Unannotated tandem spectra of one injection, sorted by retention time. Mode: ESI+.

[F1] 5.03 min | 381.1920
97.102:8 105.035:65 149.061:81 150.064:9 197.120:9 211.097:11 215.129:100 216.133:24 259.157:13 363.221:7

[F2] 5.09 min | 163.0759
105.036:46 106.040:24 125.986:8 140.127:16 143.003:16 143.998:18 157.021:17 163.076:100

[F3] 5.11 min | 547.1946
159.081:6 227.131:7 233.081:12 245.135:6 249.149:5 325.174:8 327.212:6 337.106:100 338.109:24 493.304:6

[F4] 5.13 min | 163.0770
93.049:2 98.104:25 104.888:25 105.035:89 106.043:17 108.094:14 116.120:14 131.048:8 144.080:21 163.077:100

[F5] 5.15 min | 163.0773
105.036:65 106.035:23 119.145:17 145.086:14 147.087:21 163.077:100

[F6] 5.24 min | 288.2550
88.077:16 106.088:71 107.090:6 117.058:7 226.218:4 227.202:27 235.205:6 251.203:10 270.245:6 288.255:100

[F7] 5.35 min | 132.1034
85.928:9 86.098:78 102.953:13 105.073:16 114.967:13 132.104:100

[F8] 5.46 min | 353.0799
81.073:15 163.114:15 205.124:27 217.154:16 267.055:15 283.084:15 291.194:19 291.234:23 351.209:24 353.079:100

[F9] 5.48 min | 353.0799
125.056:14 141.096:15 173.135:14 205.161:13 209.126:14 274.101:14 331.185:16 337.231:18 351.212:24 353.078:100

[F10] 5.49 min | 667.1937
149.062:4 337.105:3 338.106:3 353.081:100 354.083:23 355.081:17 355.216:8 356.083:3 373.226:6 665.322:3

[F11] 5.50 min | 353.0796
95.087:17 109.107:12 113.092:11 155.143:16 181.129:10 188.152:13 215.183:10 289.165:11 351.211:15 353.078:100

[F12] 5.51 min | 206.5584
83.960:13 105.035:100 160.992:26 161.025:16 179.004:44 195.050:46 196.119:16 197.013:31 204.053:37 205.056:13

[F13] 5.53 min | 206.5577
105.034:100 106.035:12 109.109:8 160.993:16 173.100:8 178.164:8 179.003:23 195.050:38 197.013:15 204.056:19

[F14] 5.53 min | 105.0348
86.007:7 95.046:7 105.034:100

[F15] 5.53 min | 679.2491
169.122:6 223.135:6 337.105:73 338.110:11 338.167:6 365.136:100 365.227:6 366.139:21 367.208:6 677.378:6

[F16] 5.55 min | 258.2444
76.077:24 77.080:2 95.087:1 109.102:1 183.178:2 240.232:19 240.265:1 241.222:2 242.219:1 258.245:100

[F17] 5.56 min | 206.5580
105.035:100 106.038:20 114.064:15 160.991:25 179.003:24 185.162:16 191.122:15 195.050:59 197.013:54 204.055:20

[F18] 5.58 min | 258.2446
76.077:26 95.087:4 109.108:2 141.096:2 183.175:3 224.854:2 240.234:12 241.236:7 242.214:2 258.245:100

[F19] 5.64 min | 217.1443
105.035:100 125.099:26 160.990:26 179.004:27 195.052:42 197.013:49 199.097:18 199.132:26 215.024:42 217.146:34

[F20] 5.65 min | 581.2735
143.110:5 200.124:5 265.143:6 267.160:11 268.155:6 337.105:100 338.110:17 551.838:5 578.342:5 579.355:5

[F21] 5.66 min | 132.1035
86.097:36 98.021:12 113.971:7 132.102:100

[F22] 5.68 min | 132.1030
77.923:16 86.098:88 87.102:18 88.106:5 89.863:22 90.918:7 112.021:16 113.963:12 132.104:100

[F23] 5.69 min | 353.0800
200.082:14 221.135:14 291.192:24 335.231:15 335.279:19 336.221:16 351.122:100 351.165:22 351.208:35 353.079:86

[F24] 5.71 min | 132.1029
74.895:9 86.097:53 88.049:11 113.963:15 132.104:100

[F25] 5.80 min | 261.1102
99.085:13 108.090:14 123.063:12 125.101:14 164.838:13 217.141:12 232.144:12 243.132:15 245.181:12 261.111:100

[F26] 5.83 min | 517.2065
101.065:27 105.035:41 135.084:18 149.061:100 172.103:19 193.087:46 228.106:22 307.119:24 499.319:22 515.294:24

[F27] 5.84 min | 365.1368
105.037:11 105.075:9 109.107:9 201.166:10 271.206:9 282.084:9 345.211:11 363.254:12 363.300:9 365.138:100

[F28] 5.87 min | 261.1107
122.062:14 125.097:12 135.081:15 141.094:16 157.118:15 210.108:17 227.170:15 242.801:12 245.178:30 261.112:100

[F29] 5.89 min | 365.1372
111.897:7 131.085:6 135.123:6 238.180:6 309.195:7 327.203:6 339.088:7 349.218:8 363.251:8 365.139:100

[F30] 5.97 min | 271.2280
95.085:20 97.100:21 151.111:20 155.143:24 179.144:18 217.195:21 235.215:18 236.211:20 253.215:18 271.229:100

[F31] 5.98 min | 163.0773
79.052:4 79.065:4 104.990:3 105.035:37 106.039:6 106.056:4 119.054:3 121.102:4 143.999:3 163.077:100

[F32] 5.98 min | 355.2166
85.102:5 89.060:13 107.072:100 108.075:5 169.193:5 185.030:5 187.029:10 275.260:10 293.214:6 293.256:5

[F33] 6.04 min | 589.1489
107.088:23 133.090:28 177.110:20 275.047:19 281.243:18 365.133:19 381.106:24 586.460:27 587.458:22 589.148:100

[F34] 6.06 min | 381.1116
97.073:6 163.074:7 205.201:7 214.980:7 217.127:6 274.174:6 327.232:6 359.219:6 365.265:9 381.111:100

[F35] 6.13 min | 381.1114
81.074:11 125.060:9 163.087:9 209.124:12 220.928:10 289.017:9 297.082:9 335.278:10 363.313:18 381.111:100

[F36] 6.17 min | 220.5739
105.035:100 160.993:36 163.075:66 178.998:32 180.005:29 194.978:25 197.014:70 209.067:47 215.026:29 218.074:41

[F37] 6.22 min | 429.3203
81.069:11 109.101:21 124.124:11 125.136:11 163.077:17 255.181:11 340.207:11 374.186:11 427.311:21 429.322:100

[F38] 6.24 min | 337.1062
119.087:5 131.050:5 146.094:5 151.102:4 265.048:4 316.169:6 320.286:9 334.663:6 335.185:5 337.106:100

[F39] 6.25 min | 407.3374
85.099:45 89.059:35 141.059:41 149.057:35 185.135:32 222.978:31 239.150:51 355.214:33 380.317:40 407.341:100

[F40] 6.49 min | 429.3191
85.102:5 89.061:7 99.117:6 121.065:5 133.088:5 166.088:6 177.113:9 186.116:4 221.137:4 429.320:100

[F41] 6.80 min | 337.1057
99.085:4 123.045:4 163.150:4 205.170:4 220.143:3 236.168:4 301.221:6 315.176:4 335.252:4 337.106:100

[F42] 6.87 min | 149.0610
105.035:23 105.057:6 106.033:5 116.974:9 122.840:6 149.060:100

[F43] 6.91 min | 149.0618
87.119:6 102.096:6 105.034:21 106.040:6 106.054:8 116.971:3 142.159:6 149.061:100

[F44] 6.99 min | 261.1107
109.105:12 121.100:11 196.968:12 201.121:8 205.008:14 222.049:10 244.172:14 245.185:10 247.088:13 261.111:100

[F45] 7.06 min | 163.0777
105.036:45 130.074:27 133.975:22 136.123:32 148.967:25 149.144:3 163.078:100

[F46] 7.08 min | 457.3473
93.073:7 109.111:9 113.099:7 153.063:8 325.295:7 330.230:7 340.206:7 429.334:10 447.330:19 457.351:100

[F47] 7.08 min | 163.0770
89.059:8 105.034:92 116.964:23 118.965:30 163.077:100

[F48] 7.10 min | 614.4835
89.060:15 133.088:32 183.211:15 315.116:13 337.103:19 597.453:52 598.454:29 612.418:13 612.485:13 614.486:100

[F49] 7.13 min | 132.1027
85.067:14 86.098:42 113.965:14 117.964:9 132.103:100

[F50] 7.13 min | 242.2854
84.093:21 136.121:18 160.949:13 160.997:13 200.088:12 205.198:12 206.208:13 220.108:19 238.017:16 242.286:100

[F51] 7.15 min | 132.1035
74.972:10 86.098:60 100.009:14 101.119:3 113.965:11 115.970:16 116.032:9 132.103:100

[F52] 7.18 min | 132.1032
80.059:17 86.098:58 87.102:10 100.016:25 111.019:4 113.966:10 115.964:5 132.103:100

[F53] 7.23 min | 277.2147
123.118:34 125.134:36 131.091:39 149.094:34 198.004:34 204.095:33 218.109:40 238.020:38 253.149:33 277.215:100

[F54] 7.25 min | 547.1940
163.073:4 201.116:4 233.081:20 311.138:4 337.105:100 338.110:27 339.112:8 545.400:34 545.463:4 545.502:4

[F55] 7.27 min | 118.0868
107.935:18 118.087:100

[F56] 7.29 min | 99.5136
97.006:42 97.514:39 99.513:100

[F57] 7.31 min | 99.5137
88.008:100

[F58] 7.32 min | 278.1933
93.074:19 105.067:23 106.077:20 117.071:19 125.051:19 191.088:33 205.105:22 243.126:20 257.150:27 278.191:100

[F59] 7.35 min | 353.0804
111.118:53 115.039:42 209.066:37 293.260:41 313.294:41 331.305:58 332.312:41 333.288:47 351.179:39 353.078:100

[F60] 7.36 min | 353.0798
99.065:56 113.077:36 139.120:33 207.119:38 230.138:44 319.301:33 331.303:100 335.230:34 351.211:33 351.276:49

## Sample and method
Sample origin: Homo sapiens
Acquired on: maXis
Preparation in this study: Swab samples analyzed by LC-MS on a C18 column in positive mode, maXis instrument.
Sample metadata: method: C18 column, positive mode, maXis; material: skin swab, ear
Project: Surferbiome London
Keywords: surferbiome, american gut
